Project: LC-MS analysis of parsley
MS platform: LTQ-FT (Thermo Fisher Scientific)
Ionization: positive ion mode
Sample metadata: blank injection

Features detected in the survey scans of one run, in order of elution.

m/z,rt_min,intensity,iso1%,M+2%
198.1851,46.43,4.6e3,-,-
789.8339,46.43,4.3e3,-,-
199.0288,46.43,4.2e3,-,-
614.3129,46.50,8.2e3,-,-
691.0986,46.50,6.8e3,-,-
552.8879,46.54,6.0e3,-,-
614.2801,46.58,6.1e3,-,-
691.0624,46.58,5.1e3,-,-
249.2059,46.58,4.9e3,-,-
552.8817,46.62,7.2e3,-,-
502.6215,46.62,4.7e3,-,-
789.8148,46.62,4.2e3,-,-
198.1847,46.70,4.3e3,-,-
614.2920,46.89,7.2e3,-,-
199.0294,47.00,4.7e3,-,-
691.0882,47.04,7.0e3,-,-
552.8945,47.12,5.4e3,-,-
614.3204,47.15,9.0e3,-,-
552.8901,47.15,8.4e3,-,-
502.6287,47.15,5.2e3,-,-
198.1852,47.23,4.7e3,18,-
249.2059,47.27,4.7e3,-,-
691.0772,47.38,6.4e3,-,-
789.7978,47.38,4.3e3,-,-
691.0674,47.42,5.9e3,-,-
552.8712,47.46,8.3e3,-,-
502.6234,47.53,4.1e3,-,-
249.2058,47.57,4.4e3,-,-
614.3021,47.61,8.6e3,-,-
614.3111,47.69,9.1e3,-,-
691.0881,47.69,7.4e3,-,-
614.3209,47.76,6.4e3,-,-
614.3319,47.76,5.3e3,-,-
552.8979,47.76,4.5e3,-,-
324.2068,47.80,1.2e4,25,-
614.2829,47.80,6.2e3,-,-
614.3010,47.92,8.6e3,-,-
552.8715,47.92,7.4e3,-,-
502.6116,47.92,5.3e3,-,-
789.8105,47.92,4.2e3,-,-
552.8643,47.99,8.4e3,-,-
691.0758,47.99,7.9e3,-,-
614.3206,48.11,8.8e3,-,-
552.8858,48.11,7.9e3,-,-
552.8920,48.14,7.6e3,-,-
789.8396,48.14,4.3e3,-,-
691.0941,48.26,6.8e3,-,-
552.9010,48.30,7.8e3,-,-
691.1170,48.30,7.3e3,-,-
502.6386,48.30,5.2e3,-,-
614.2903,48.34,6.1e3,-,-
324.2068,48.37,1.2e4,24,-
614.3300,48.41,8.3e3,-,-
552.8947,48.41,6.7e3,-,-
502.6324,48.41,4.2e3,-,-
502.6220,48.49,5.6e3,-,-
552.8847,48.53,7.5e3,-,-
502.6257,48.53,4.8e3,-,-
249.2059,48.64,4.2e3,-,-
691.0885,48.68,7.5e3,-,-
198.1850,48.76,4.2e3,-,-
614.3035,48.83,8.8e3,-,-
552.8747,48.83,8.0e3,-,-
502.6158,48.83,5.2e3,-,-
552.8628,48.91,6.9e3,-,-
614.2740,48.95,9.1e3,-,-
552.8504,48.95,8.2e3,-,-
691.0577,48.95,7.7e3,-,-
502.5925,48.95,5.8e3,-,-
249.2058,49.03,4.6e3,-,-
502.6311,49.14,4.6e3,-,-
614.3277,49.18,8.4e3,-,-
552.8916,49.18,6.8e3,-,-
691.1130,49.18,6.5e3,-,-
552.9016,49.22,5.4e3,-,-
614.3033,49.29,8.7e3,-,-
199.0293,49.29,4.6e3,-,-
614.3182,49.45,9.4e3,-,-
552.8880,49.45,7.5e3,-,-
691.1054,49.45,7.0e3,-,-
199.0285,49.49,4.0e3,-,-
614.3359,49.53,6.9e3,-,-
691.1258,49.53,5.5e3,-,-
249.2059,49.53,4.5e3,-,-
324.2068,49.56,1.3e4,-,-
502.6198,49.60,4.4e3,-,-
691.1097,49.68,6.5e3,-,-
198.1852,49.72,6.0e3,-,-
502.6134,49.83,5.5e3,-,-
789.8130,49.83,4.4e3,-,-
614.2972,49.91,8.2e3,-,-
691.0812,49.91,7.2e3,-,-
552.8700,49.91,6.7e3,-,-
502.6098,49.91,4.5e3,-,-
789.8030,49.91,4.1e3,-,-
614.2862,49.95,9.6e3,-,-
502.6005,49.95,5.3e3,-,-
614.3224,50.06,1.0e4,-,-
552.8908,50.06,8.7e3,-,-
691.1095,50.06,7.4e3,-,-
502.6292,50.06,5.5e3,-,-
249.2059,50.17,5.0e3,-,-
199.0293,50.21,4.4e3,-,-
614.3111,50.25,9.5e3,-,-
691.0968,50.25,7.5e3,-,-
502.6201,50.25,5.5e3,-,-
789.8219,50.25,4.2e3,-,-
198.1849,50.36,4.9e3,-,-
552.8645,50.36,4.3e3,-,-
249.2059,50.40,4.7e3,-,-
502.6342,50.59,5.1e3,-,-
614.3293,50.63,8.0e3,-,-
552.9008,50.63,7.4e3,-,-
789.8470,50.63,4.3e3,-,-
324.2068,50.75,1.2e4,-,-
614.3024,50.82,9.0e3,-,-
691.0882,50.82,8.0e3,-,-
552.8741,50.82,7.8e3,-,-
789.8104,50.82,4.8e3,-,-
614.3209,50.90,8.0e3,-,-
789.8334,50.90,4.3e3,-,-
552.8912,50.94,7.5e3,-,-
552.8622,51.06,5.7e3,-,-
552.8722,51.17,8.2e3,-,-
691.0782,51.17,8.0e3,-,-
789.8000,51.17,4.8e3,-,-
249.2059,51.17,4.5e3,-,-
614.3041,51.21,1.0e4,-,-
552.8809,51.28,7.8e3,-,-
691.1010,51.32,7.2e3,-,-
227.9827,51.36,4.5e3,-,-
614.3327,51.40,8.8e3,-,-
552.8997,51.40,7.7e3,-,-
691.1104,51.44,5.4e3,-,-
198.1849,51.44,5.2e3,-,-
614.2914,51.51,8.9e3,-,-
691.0758,51.51,7.8e3,-,-
502.6058,51.51,5.6e3,-,-
614.3094,51.59,9.3e3,-,-
552.8797,51.59,8.4e3,-,-
691.0954,51.59,7.7e3,-,-
502.6193,51.59,5.7e3,-,-
789.8175,51.59,4.9e3,-,-
691.1353,51.67,4.5e3,-,-
614.3423,51.70,7.0e3,-,-
552.9096,51.70,5.8e3,-,-
691.1270,51.70,5.6e3,-,-
614.3294,51.74,9.5e3,-,-
552.8971,51.74,8.0e3,-,-
691.1175,51.74,7.7e3,-,-
502.6372,51.74,4.9e3,-,-
789.8441,51.74,4.7e3,-,-
198.1852,51.78,5.0e3,-,-
552.9018,51.86,6.7e3,-,-
199.0293,51.86,4.7e3,-,-
249.2058,51.86,4.4e3,-,-
614.3116,51.93,9.2e3,-,-
614.3012,52.01,8.8e3,-,-
691.0858,52.01,7.3e3,-,-
391.2840,52.16,6.0e3,-,-
552.8870,52.20,9.0e3,-,-
1382.1619,52.20,4.3e3,-,-
394.9202,52.20,4.1e3,-,-
614.2913,52.39,6.9e3,-,-
552.8643,52.39,6.3e3,-,-
691.0741,52.39,5.5e3,-,-
198.1847,52.39,4.9e3,-,-
502.6072,52.39,4.2e3,-,-
249.2059,52.43,4.2e3,-,-
614.3204,52.47,8.3e3,-,-
691.0913,52.51,8.0e3,-,-
227.9827,52.51,4.1e3,-,-
614.2961,52.54,9.8e3,-,-
552.8683,52.54,8.5e3,-,-
502.6067,52.54,6.0e3,-,-
394.9112,52.54,4.3e3,-,-
502.6122,52.60,5.8e3,-,-
198.1852,52.71,4.6e3,-,-
552.8758,52.75,8.5e3,-,-
614.3031,52.78,9.4e3,-,-
502.6177,52.78,5.2e3,-,-
789.8111,52.78,4.8e3,-,-
249.2059,52.86,4.6e3,-,-
614.3134,52.94,1.2e4,-,-
614.3425,52.97,9.5e3,-,-
502.6465,52.97,5.3e3,-,-
207.1588,52.97,5.1e3,-,-
207.1580,52.97,4.1e3,-,-
552.8797,53.01,9.9e3,-,-
691.1123,53.09,8.6e3,-,-
207.1591,53.09,5.6e3,-,-
691.0832,53.13,7.4e3,-,-
552.8716,53.13,6.8e3,-,-
691.0680,53.16,7.6e3,-,-
552.8597,53.16,7.6e3,-,-
502.6025,53.16,4.4e3,-,-
1382.1400,53.28,4.5e3,-,-
614.3090,53.32,1.0e4,-,-
552.8802,53.32,8.9e3,-,-
691.0941,53.32,8.2e3,-,-
502.6208,53.32,6.9e3,-,-
789.8169,53.32,5.1e3,-,-
460.7364,53.32,4.1e3,-,-
324.2068,53.35,1.2e4,-,-
198.1850,53.39,6.7e3,-,-
552.8891,53.39,5.7e3,-,-
502.6264,53.39,4.1e3,-,-
199.0293,53.39,4.1e3,-,-
614.3310,53.43,7.8e3,-,-
552.9013,53.43,6.9e3,-,-
691.1206,53.43,6.3e3,-,-
249.2059,53.43,4.5e3,-,-
614.2989,53.66,9.9e3,-,-
552.8708,53.66,8.4e3,-,-
691.0815,53.66,8.2e3,-,-
502.6095,53.66,5.6e3,-,-
249.2059,53.66,4.8e3,-,-
1382.1147,53.66,4.1e3,-,-
614.3000,53.85,9.9e3,-,-
552.8725,53.85,9.0e3,-,-
691.0853,53.85,8.6e3,-,-
198.1848,53.85,5.0e3,-,-
391.2839,53.92,5.6e3,-,-
552.8887,53.96,8.6e3,-,-
789.8357,53.96,4.5e3,-,-
1105.7500,54.00,4.0e3,-,-
502.6210,54.31,5.9e3,-,-
789.8213,54.31,5.2e3,-,-
614.3195,54.35,9.4e3,-,-
691.1076,54.35,8.2e3,-,-
502.6273,54.35,5.8e3,-,-
391.2838,54.42,4.8e3,-,-
324.2068,54.50,1.2e4,-,-
552.9012,54.53,8.7e3,-,-
691.1228,54.53,8.0e3,-,-
1382.1826,54.53,4.0e3,-,-
249.2059,54.57,4.5e3,-,-
552.8926,54.61,9.0e3,-,-
502.6345,54.61,5.9e3,-,-
789.8388,54.61,4.8e3,-,-
394.9278,54.61,4.2e3,-,-
552.8830,54.73,8.3e3,-,-
614.3338,54.76,9.2e3,-,-
614.3455,54.80,1.4e4,-,-
552.9120,54.80,1.2e4,-,-
502.6467,54.80,8.0e3,-,-
481.1344,54.80,5.8e3,-,-
518.0904,54.80,4.7e3,-,-
502.6381,54.84,5.3e3,-,-
789.8369,54.95,5.3e3,-,-
552.8908,55.03,1.0e4,-,-
502.6266,55.07,6.2e3,-,-
198.1850,55.11,5.3e3,-,-
394.9256,55.11,4.1e3,-,-
614.3181,55.14,1.1e4,-,-
199.0293,55.14,4.1e3,-,-
614.3070,55.26,9.8e3,-,-
552.8812,55.26,8.8e3,-,-
691.0990,55.26,8.4e3,-,-
502.6205,55.26,5.8e3,-,-
789.8248,55.26,5.3e3,-,-
324.2068,55.41,1.1e4,-,-
614.3246,55.56,1.0e4,-,-
691.1127,55.56,8.6e3,-,-
614.3335,55.64,1.0e4,-,-
552.9002,55.64,8.2e3,-,-
502.6392,55.64,5.8e3,-,-
614.3217,55.79,8.1e3,-,-
552.8883,55.79,6.8e3,-,-
614.3138,55.83,7.0e3,-,-
614.2996,55.91,9.8e3,-,-
552.8717,55.91,9.3e3,-,-
789.8003,55.91,5.3e3,-,-
394.9072,55.91,4.3e3,-,-
1105.7029,55.91,4.2e3,-,-
614.2918,55.94,1.0e4,-,-
691.0788,55.94,8.6e3,-,-
502.6079,55.94,6.7e3,-,-
1382.1098,55.94,4.2e3,-,-
198.1850,55.98,5.5e3,-,-
614.2795,56.06,1.0e4,-,-
502.6143,56.09,4.2e3,-,-
691.0615,56.17,8.7e3,-,-
552.8545,56.17,8.5e3,-,-
502.5968,56.17,5.4e3,-,-
1382.1707,56.36,4.6e3,-,-
199.0293,56.36,4.1e3,-,-
614.3212,56.40,1.1e4,-,-
552.8925,56.40,8.5e3,-,-
502.6297,56.43,7.0e3,-,-
1105.7514,56.43,4.2e3,-,-
394.9257,56.43,4.2e3,-,-
691.0694,56.47,7.6e3,-,-
264.2316,56.47,4.8e3,-,-
614.2964,56.54,6.8e3,-,-
249.2059,56.54,4.4e3,-,-
691.0891,56.62,8.7e3,-,-
219.1733,56.62,4.8e3,-,-
394.9145,56.62,4.2e3,-,-
219.1743,56.66,7.8e3,19,-
198.1850,56.69,5.5e3,16,-
691.1119,56.73,6.4e3,-,-
789.8402,56.73,4.3e3,-,-
552.8763,56.77,1.0e4,-,-
614.3081,56.81,1.2e4,-,-
552.8830,56.88,9.7e3,-,-
691.1001,56.88,9.6e3,-,-
502.6203,56.88,6.5e3,-,-
1105.7298,56.92,4.5e3,-,-
614.2980,56.96,9.4e3,-,-
614.2882,56.96,5.0e3,-,-
614.3192,56.99,1.1e4,-,-
502.6135,56.99,6.0e3,-,-
198.1850,56.99,5.5e3,-,-
552.8650,56.99,5.1e3,-,-
789.8322,57.07,5.2e3,-,-
391.2839,57.26,5.9e3,-,-
614.3276,57.30,8.1e3,-,-
691.1167,57.30,6.8e3,-,-
552.8970,57.30,6.6e3,-,-
552.9058,57.30,5.4e3,-,-
502.6332,57.30,4.3e3,-,-
789.8451,57.30,4.2e3,-,-
614.3115,57.34,1.0e4,-,-
552.8750,57.37,9.2e3,-,-
249.2059,57.45,4.7e3,-,-
789.8214,57.49,5.3e3,-,-
552.9037,57.60,5.4e3,-,-
614.3378,57.60,4.9e3,-,-
198.1849,57.64,5.0e3,-,-
324.2068,57.75,1.3e4,-,-
614.2915,57.83,9.9e3,-,-
552.8646,57.83,9.4e3,-,-
502.6084,57.83,6.1e3,-,-
789.7945,57.83,4.6e3,-,-
394.9060,57.83,4.1e3,-,-
614.3155,57.94,1.1e4,-,-
552.8865,57.94,1.0e4,-,-
502.6235,57.94,6.3e3,-,-
198.1851,57.98,4.9e3,-,-
552.8962,57.98,4.5e3,-,-
614.3318,57.98,4.3e3,-,-
614.2984,58.13,1.1e4,-,-
502.6093,58.13,6.4e3,-,-
552.8688,58.16,9.0e3,-,-
691.0812,58.16,8.4e3,-,-
249.2059,58.16,4.4e3,-,-
1382.1177,58.16,4.3e3,-,-
394.9091,58.16,4.1e3,-,-
324.2068,58.24,1.2e4,20,-
227.9827,58.24,4.0e3,-,-
198.1849,58.31,4.5e3,-,-
502.5987,58.39,4.6e3,-,-
614.2889,58.43,1.1e4,-,-
324.2068,58.54,1.1e4,-,-
614.3185,58.54,1.1e4,-,-
552.8887,58.54,9.5e3,-,-
502.6278,58.54,6.2e3,-,-
789.8300,58.54,5.1e3,-,-
691.0936,58.58,9.2e3,-,-
789.8124,58.62,5.2e3,-,-
614.2910,58.65,9.2e3,-,-
198.1847,58.65,4.7e3,-,-
614.2854,58.84,7.3e3,-,-
552.8594,58.84,6.7e3,-,-
614.2965,58.92,9.8e3,-,-
614.3071,58.96,1.1e4,-,-
1105.7304,58.96,4.1e3,-,-
502.6194,58.99,5.5e3,-,-
1382.1446,59.07,4.9e3,-,-
614.3160,59.10,1.1e4,-,-
552.8874,59.10,9.5e3,-,-
691.1028,59.10,8.8e3,-,-
502.6261,59.10,6.3e3,-,-
394.9227,59.10,4.1e3,-,-
789.8245,59.14,5.2e3,-,-
552.8944,59.18,9.8e3,-,-
614.2866,59.30,9.0e3,-,-
324.2068,59.33,1.2e4,-,-
789.8068,59.37,5.0e3,-,-
614.2899,59.61,1.1e4,-,-
552.8632,59.61,9.7e3,-,-
691.0746,59.61,8.8e3,-,-
502.6041,59.61,6.3e3,-,-
789.7944,59.61,5.2e3,-,-
552.8530,59.65,6.1e3,-,-
614.3090,59.68,1.1e4,-,-
552.8798,59.68,9.8e3,-,-
502.6149,59.68,6.6e3,-,-
249.2059,59.68,4.8e3,-,-
394.9172,59.68,4.3e3,-,-
614.2994,59.76,1.0e4,-,-
394.9116,59.76,4.4e3,-,-
1105.7331,59.80,4.6e3,-,-
552.8873,59.83,6.0e3,-,-
502.6352,59.83,4.1e3,-,-
614.3185,59.87,7.9e3,-,-
502.6075,59.91,5.3e3,-,-
614.2854,60.02,1.2e4,-,-
552.8591,60.02,1.1e4,-,-
